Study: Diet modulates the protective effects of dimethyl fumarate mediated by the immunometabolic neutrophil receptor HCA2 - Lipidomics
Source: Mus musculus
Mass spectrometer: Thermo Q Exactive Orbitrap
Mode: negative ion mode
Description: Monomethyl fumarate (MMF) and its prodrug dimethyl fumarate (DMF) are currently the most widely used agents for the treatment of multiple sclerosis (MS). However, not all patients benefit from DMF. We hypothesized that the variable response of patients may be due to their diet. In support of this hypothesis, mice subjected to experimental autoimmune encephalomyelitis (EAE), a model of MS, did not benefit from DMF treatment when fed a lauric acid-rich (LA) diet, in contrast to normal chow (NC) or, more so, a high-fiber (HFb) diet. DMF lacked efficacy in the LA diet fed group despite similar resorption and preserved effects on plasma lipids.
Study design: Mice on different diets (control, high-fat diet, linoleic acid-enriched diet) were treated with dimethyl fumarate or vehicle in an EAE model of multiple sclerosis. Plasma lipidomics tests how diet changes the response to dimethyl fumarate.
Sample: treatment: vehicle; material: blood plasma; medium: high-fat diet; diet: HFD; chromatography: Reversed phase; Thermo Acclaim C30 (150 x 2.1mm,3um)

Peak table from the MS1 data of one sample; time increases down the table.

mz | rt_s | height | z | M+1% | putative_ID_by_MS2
942.5481 | 445 | 2.6e6 | 1 | 49 |
764.5240 | 445 | 1.5e6 | 1 | 52 |
892.5320 | 445 | 1.4e6 | 1 | 46 | C46H80NNaO12P-
1010.5355 | 445 | 1.4e6 | 1 | 55 |
814.5405 | 445 | 1.4e6 | 1 | 52 |
652.4561 | 445 | 1.3e6 | 1 | 38 | LPC 24:0, C32H66NO7P [M+HCOO]-
592.4348 | 445 | 9.1e5 | 1 | 33 |
1078.5226 | 445 | 8.4e5 | 1 | 55 |
960.5196 | 445 | 8.2e5 | 1 | 49 |
774.5293 | 449 | 8.2e6 | 1 | 45 | PC 32:2, C40H76NO8P [M+HCOO]-
881.5190 | 449 | 2.1e6 | 1 | 54 | PI 38:6, C47H79O13P [M-H]-
714.5081 | 449 | 1.5e6 | 1 | 47 |
1472.8256 | 452 | 3.4e6 | 1 | 82 |
765.5763 | 456 | 9.4e5 | 1 | 40 |
733.5500 | 459 | 8.3e6 | 1 | 48 |
673.5287 | 459 | 3.6e6 | 1 | 41 |
868.5314 | 459 | 2.0e6 | 1 | 55 | C44H80NNaO12P-
559.4730 | 459 | 1.3e6 | 1 | 48 |
847.5974 | 459 | 1.0e6 | 1 | 48 |
936.5193 | 459 | 9.5e5 | 1 | 78 |
1271.7464 | 459 | 9.4e5 | 1 | 53 |
850.5605 | 461 | 9.5e7 | 1 | 53 | PC 38:6, C46H80NO8P [M+HCOO]-
800.5449 | 461 | 3.5e7 | 1 | 50 | PC 34:3, C42H78NO8P [M+HCOO]-
790.5396 | 461 | 8.3e6 | 1 | 52 |
918.5478 | 461 | 5.9e6 | 1 | 55 | C48H82NNaO12P-
740.5237 | 461 | 4.7e6 | 1 | 45 | C41H76NO8P [M-H]-
1656.1209 | 461 | 3.0e6 | 1 | 111 |
1606.1032 | 461 | 2.4e6 | 1 | 114 |
1724.1076 | 461 | 1.7e6 | 1 | 96 |
1674.0924 | 461 | 1.4e6 | 1 | 97 |
1054.5225 | 461 | 1.0e6 | 1 | 57 |
786.5077 | 461 | 9.9e5 | 1 | 50 |
1792.0950 | 461 | 9.8e5 | 1 | 117 |
864.5751 | 461 | 8.1e5 | 1 | 60 |
986.5350 | 465 | 2.5e6 | 1 | 51 |
1742.0782 | 465 | 9.4e5 | 1 | 108 |
732.5633 | 469 | 2.7e6 | - | - |
1663.0800 | 469 | 1.5e6 | 1 | 100 |
778.5683 | 469 | 1.1e6 | 1 | 46 |
1731.0661 | 469 | 8.2e5 | 1 | 110 |
857.5185 | 472 | 6.7e7 | 1 | 50 |
925.5061 | 472 | 4.7e6 | 1 | 53 |
763.5607 | 472 | 2.4e6 | 1 | 41 |
993.4939 | 472 | 1.7e6 | - | - |
1717.0440 | 472 | 9.1e5 | 1 | 59 |
1639.0791 | 475 | 2.8e6 | 1 | 109 |
1632.1190 | 475 | 1.2e6 | 1 | 89 |
1707.0643 | 475 | 1.2e6 | 1 | 106 |
826.5612 | 478 | 1.3e8 | 1 | 51 |
766.5392 | 478 | 1.4e7 | 1 | 44 |
894.5479 | 478 | 6.1e6 | 1 | 50 |
1608.1190 | 478 | 5.7e6 | 1 | 107 |
1676.1082 | 478 | 2.4e6 | 1 | 112 |
1744.0933 | 478 | 1.2e6 | 1 | 104 |
840.5779 | 478 | 1.1e6 | 1 | 60 |
2458.6604 | 478 | 9.2e5 | - | - |
870.5861 | 478 | 8.7e5 | 1 | 48 |
883.5344 | 481 | 4.4e7 | 1 | 55 |
900.5762 | 481 | 5.2e6 | 1 | 54 | PC 42:9, C50H82NO8P [M+HCOO]-
812.5458 | 481 | 3.2e6 | 1 | 49 |
1665.0942 | 481 | 2.4e6 | 1 | 106 |
762.5079 | 481 | 2.4e6 | 1 | 44 | PE 38:6, C43H74NO8P [M-H]-
951.5217 | 481 | 2.3e6 | 1 | 59 | C48H81NaO15P-
962.5354 | 481 | 2.2e6 | 1 | 55 |
1733.0805 | 481 | 1.1e6 | 1 | 100 |
833.5191 | 485 | 2.4e7 | 1 | 48 |
901.5079 | 485 | 1.8e6 | 1 | 51 | C44H79NaO15P-
1030.5231 | 485 | 1.0e6 | 1 | 55 |
1615.0770 | 485 | 9.1e5 | 1 | 105 |
716.5688 | 488 | 9.1e5 | 1 | 39 |
859.5349 | 492 | 1.5e7 | 1 | 50 |
1474.8423 | 492 | 6.1e6 | 1 | 82 |
820.5144 | 492 | 1.9e6 | 1 | 48 |
927.5232 | 492 | 1.6e6 | 1 | 51 |
838.5613 | 492 | 1.5e6 | 1 | 52 |
1173.7616 | 495 | 5.2e6 | 1 | 82 |
936.5199 | 495 | 8.9e5 | 1 | 49 |
800.5455 | 497 | 2.0e7 | 1 | 47 | PC 34:3, C42H78NO8P [M+HCOO]-
1175.7761 | 497 | 1.4e7 | 1 | 79 | C73H107O12-
788.5457 | 497 | 8.1e6 | 1 | 46 |
740.5241 | 497 | 2.9e6 | 1 | 45 |
738.5089 | 497 | 2.8e6 | 1 | 44 | PE 36:4, C41H74NO8P [M-H]-
868.5326 | 497 | 1.7e6 | 1 | 50 | C44H80NNaO12P-
728.5244 | 497 | 1.2e6 | 1 | 43 | C40H76NO8P [M-H]-
1221.7814 | 497 | 1.1e6 | 1 | 95 |
849.6139 | 501 | 2.0e6 | - | - |
814.5610 | 504 | 2.9e6 | - | - |
829.5674 | 504 | 2.5e6 | 1 | 29 |
986.5356 | 504 | 1.5e6 | 1 | 50 |
850.5610 | 507 | 1.6e8 | 1 | 53 | PC 38:6, C46H80NO8P [M+HCOO]-
747.5665 | 507 | 1.2e8 | 1 | 47 |
687.5446 | 507 | 4.5e7 | 1 | 44 |
790.5392 | 507 | 1.4e7 | 1 | 51 |
1553.1249 | 507 | 1.1e7 | 1 | 94 |
1656.1195 | 507 | 6.0e6 | 1 | 103 |
1450.1319 | 507 | 5.0e6 | 1 | 87 |
918.5483 | 507 | 4.7e6 | 1 | 58 | C48H82NNaO12P-
815.5553 | 507 | 4.5e6 | 1 | 77 |
1621.1123 | 507 | 2.9e6 | 1 | 83 |
714.5531 | 507 | 1.7e6 | 1 | 50 | C40H77NO9 [M-H]-
864.5753 | 507 | 1.7e6 | 1 | 55 |
1724.1057 | 507 | 1.6e6 | 1 | 96 |
2358.6781 | 507 | 1.5e6 | 1 | 140 |
1518.1201 | 507 | 1.4e6 | 1 | 91 |
2255.6844 | 507 | 1.3e6 | 1 | 182 |
1689.1006 | 507 | 1.0e6 | 1 | 103 |
761.5838 | 507 | 1.0e6 | 1 | 58 |
2462.6668 | 507 | 1.0e6 | 1 | 81 |
2428.6729 | 507 | 9.4e5 | 1 | 78 |
760.5571 | 507 | 8.6e5 | - | - | C41H78NO11-
894.5868 | 507 | 8.2e5 | 1 | 65 |
1579.1423 | 511 | 1.3e6 | 1 | 96 |
1682.1360 | 511 | 1.3e6 | 1 | 114 |
745.5034 | 511 | 9.2e5 | 1 | 48 | PG 34:2, C40H75O10P [M-H]-
876.5766 | 515 | 3.1e7 | 1 | 54 | PC 40:7, C48H82NO8P [M+HCOO]-
796.5140 | 515 | 4.0e6 | 1 | 49 |
750.5294 | 515 | 3.5e6 | 1 | 44 | C38H76NO8P [M+HCOO]-
944.5642 | 515 | 1.9e6 | 1 | 50 | C50H84NNaO12P-
690.5086 | 515 | 8.4e5 | 1 | 38 |
782.6388 | 519 | 3.3e7 | 1 | 46 |
722.6173 | 519 | 8.0e6 | 1 | 44 |
850.6232 | 519 | 2.6e6 | 1 | 48 |
753.5422 | 519 | 2.6e6 | 1 | 48 |
1398.8108 | 519 | 2.3e6 | - | - |
781.6325 | 519 | 1.5e6 | - | - |
822.5302 | 521 | 4.1e6 | 1 | 50 |
836.5817 | 521 | 3.1e6 | 1 | 56 |
776.5452 | 525 | 1.2e7 | 1 | 46 |
773.5816 | 525 | 4.2e6 | 1 | 40 | SM 36:2;O2, C41H81N2O6P [M+HCOO]-
871.5346 | 525 | 4.1e6 | 1 | 54 | PI 37:4, C46H81O13P [M-H]-
716.5239 | 525 | 2.2e6 | 1 | 41 |
962.5357 | 525 | 1.5e6 | 1 | 51 |
1564.1975 | 525 | 1.4e6 | 1 | 108 |
902.5924 | 525 | 1.4e6 | - | - | PC 42:8, C50H84NO8P [M+HCOO]-
557.4572 | 525 | 1.2e6 | - | - |
1744.0924 | 525 | 1.2e6 | 1 | 100 |
713.5600 | 525 | 1.1e6 | - | - |
1608.1198 | 528 | 6.9e7 | 1 | 95 |
2389.6702 | 528 | 1.1e7 | 1 | 160 |
894.5478 | 528 | 8.3e6 | 1 | 50 |
762.5082 | 528 | 5.7e6 | 1 | 51 | PE 38:6, C43H74NO8P [M-H]-
1676.1082 | 528 | 5.2e6 | 1 | 105 |
870.5866 | 528 | 3.1e6 | 1 | 56 |
2457.6554 | 528 | 1.8e6 | 1 | 154 |
1558.1032 | 528 | 1.5e6 | 1 | 104 |
826.4567 | 528 | 1.4e6 | - | - |
826.5612 | 532 | 6.1e8 | 1 | 50 |
766.5391 | 532 | 7.6e7 | 1 | 48 |
840.5752 | 532 | 5.8e6 | 1 | 50 |
772.5138 | 532 | 1.6e6 | 1 | 47 |
816.5318 | 532 | 1.6e6 | 1 | 45 |
767.4857 | 532 | 1.2e6 | - | - | C42H73O10P [M-H]-
852.5758 | 536 | 1.7e8 | 1 | 53 | PC 38:5, C46H82NO8P [M+HCOO]-
740.5468 | 536 | 3.5e7 | 1 | 44 |
1634.1346 | 536 | 2.2e7 | 1 | 101 |
792.5560 | 536 | 1.4e7 | 1 | 49 |
2416.6886 | 536 | 6.0e6 | 1 | 77 |
1660.1521 | 536 | 4.7e6 | 1 | 99 |
698.5577 | 536 | 4.1e6 | 1 | 52 | C40H76NO8-
920.5637 | 536 | 2.9e6 | 1 | 63 | C48H84NNaO12P-
739.5405 | 536 | 2.3e6 | - | - |
1702.1240 | 536 | 2.1e6 | 1 | 93 |
788.5238 | 536 | 1.8e6 | 1 | 53 | PE 40:7, C45H76NO8P [M-H]-
2441.7015 | 536 | 1.7e6 | - | - |
866.5908 | 536 | 1.6e6 | 1 | 56 | C48H85NO10P-
896.6019 | 536 | 9.9e5 | - | - |
1611.1341 | 539 | 1.7e7 | - | - |
1584.1196 | 539 | 1.7e7 | 1 | 101 |
849.6125 | 539 | 3.3e6 | - | - |
2394.6926 | 539 | 1.3e6 | - | - |
1498.1032 | 539 | 1.3e6 | - | - |
2436.6755 | 539 | 9.4e5 | - | - |
2367.6851 | 543 | 4.0e6 | 1 | 127 |
2341.6695 | 543 | 2.7e6 | 1 | 156 |
802.6619 | 543 | 2.1e6 | - | - |
802.5614 | 546 | 8.6e8 | 1 | 48 | PC 34:2, C42H80NO8P [M+HCOO]-
1560.1209 | 546 | 1.2e8 | 1 | 94 |
742.5395 | 546 | 1.2e8 | 1 | 44 |
2317.6722 | 546 | 2.2e7 | 1 | 139 |
870.5477 | 546 | 7.5e6 | 1 | 54 |
816.5756 | 546 | 7.5e6 | 1 | 52 | PC 34:2, C42H80NO8P [M+CH3COO]-
1628.1061 | 546 | 4.7e6 | 1 | 89 |
846.5862 | 546 | 4.1e6 | 1 | 52 |
743.4875 | 546 | 1.9e6 | 1 | 49 | C40H72O10P-
2385.6591 | 546 | 1.6e6 | 1 | 119 |
1574.1345 | 546 | 1.6e6 | 1 | 92 |
257.6369 | 546 | 1.2e6 | - | - |
257.7483 | 546 | 9.3e5 | - | - |
257.5253 | 546 | 8.8e5 | - | - |
794.5321 | 546 | 8.5e5 | 1 | 62 |
798.5295 | 549 | 3.7e6 | 1 | 41 |
804.5226 | 549 | 3.0e6 | 1 | 55 |
792.5297 | 549 | 1.3e6 | - | - |
831.5373 | 549 | 1.3e6 | - | - |
561.4887 | 549 | 8.6e5 | 1 | 38 |
848.5442 | 549 | 8.3e5 | - | - |
1586.1351 | 551 | 2.6e7 | 1 | 94 |
767.5589 | 551 | 7.3e6 | - | - |
2343.6849 | 551 | 6.3e6 | 1 | 145 |
909.5496 | 551 | 3.5e6 | - | - |
